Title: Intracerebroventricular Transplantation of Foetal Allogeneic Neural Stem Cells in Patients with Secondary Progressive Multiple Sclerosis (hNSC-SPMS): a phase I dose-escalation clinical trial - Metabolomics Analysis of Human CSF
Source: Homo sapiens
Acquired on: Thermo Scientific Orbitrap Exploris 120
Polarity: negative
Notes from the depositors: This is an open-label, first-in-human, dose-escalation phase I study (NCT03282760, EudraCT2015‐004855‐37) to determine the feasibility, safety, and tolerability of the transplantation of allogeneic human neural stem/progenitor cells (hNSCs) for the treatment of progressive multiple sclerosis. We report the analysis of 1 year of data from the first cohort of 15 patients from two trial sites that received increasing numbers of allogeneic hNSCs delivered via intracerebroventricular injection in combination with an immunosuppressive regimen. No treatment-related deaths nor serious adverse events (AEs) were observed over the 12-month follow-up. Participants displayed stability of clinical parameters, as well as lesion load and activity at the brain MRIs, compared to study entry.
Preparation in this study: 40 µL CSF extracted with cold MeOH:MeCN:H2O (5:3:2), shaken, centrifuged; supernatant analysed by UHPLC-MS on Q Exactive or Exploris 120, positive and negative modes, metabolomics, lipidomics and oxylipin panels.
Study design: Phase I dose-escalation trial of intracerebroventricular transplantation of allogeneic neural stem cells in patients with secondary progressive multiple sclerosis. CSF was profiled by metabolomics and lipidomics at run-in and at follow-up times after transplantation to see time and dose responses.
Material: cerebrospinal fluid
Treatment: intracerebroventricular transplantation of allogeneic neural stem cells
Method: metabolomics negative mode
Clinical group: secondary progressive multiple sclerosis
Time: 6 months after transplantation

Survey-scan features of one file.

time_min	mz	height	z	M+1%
2.43	121.0296	9.4e4	-	-
2.44	743.1934	1.4e6	1	53
2.44	92.0216	9.7e5	-	-
2.44	74.9907	9.1e5	-	-
2.44	317.0723	8.2e5	-	-
2.44	726.1429	4.3e5	-	-
2.44	506.0515	4.2e5	-	-
2.44	583.0287	3.4e5	-	-
2.44	748.1161	3.0e5	-	-
2.44	821.1162	2.7e5	-	-
2.44	117.9323	1.9e5	-	-
2.44	201.9575	1.9e5	-	-
2.44	250.1448	1.4e6	-	-
2.44	636.0373	6.8e5	-	-
2.44	136.8631	4.3e5	-	-
2.44	93.0013	3.4e5	-	-
2.44	785.0531	3.1e5	-	-
2.44	525.0593	2.0e5	-	-
2.45	304.9642	1.5e6	-	-
2.45	745.1180	9.7e5	1	75
2.45	241.0389	7.7e5	-	-
2.45	300.0257	7.2e5	-	-
2.45	583.1197	6.6e5	-	-
2.45	167.0397	6.4e5	-	-
2.45	495.0487	6.4e5	-	-
2.45	638.0347	5.6e5	-	-
2.45	537.1142	4.2e5	-	-
2.45	781.0954	4.2e5	1	73
2.45	316.0575	3.6e5	-	-
2.45	243.0533	3.0e5	-	-
2.45	726.1785	2.9e5	1	66
2.45	159.9425	2.3e5	-	-
2.45	167.0200	1.2e5	-	-
2.45	119.9329	1.2e5	-	-
2.45	657.0297	1.2e6	-	-
2.45	510.0645	8.1e5	-	-
2.45	581.1041	7.1e5	-	-
2.45	655.0682	3.9e5	1	43
2.45	653.0866	2.2e5	-	-
2.45	300.0476	1.8e5	-	-
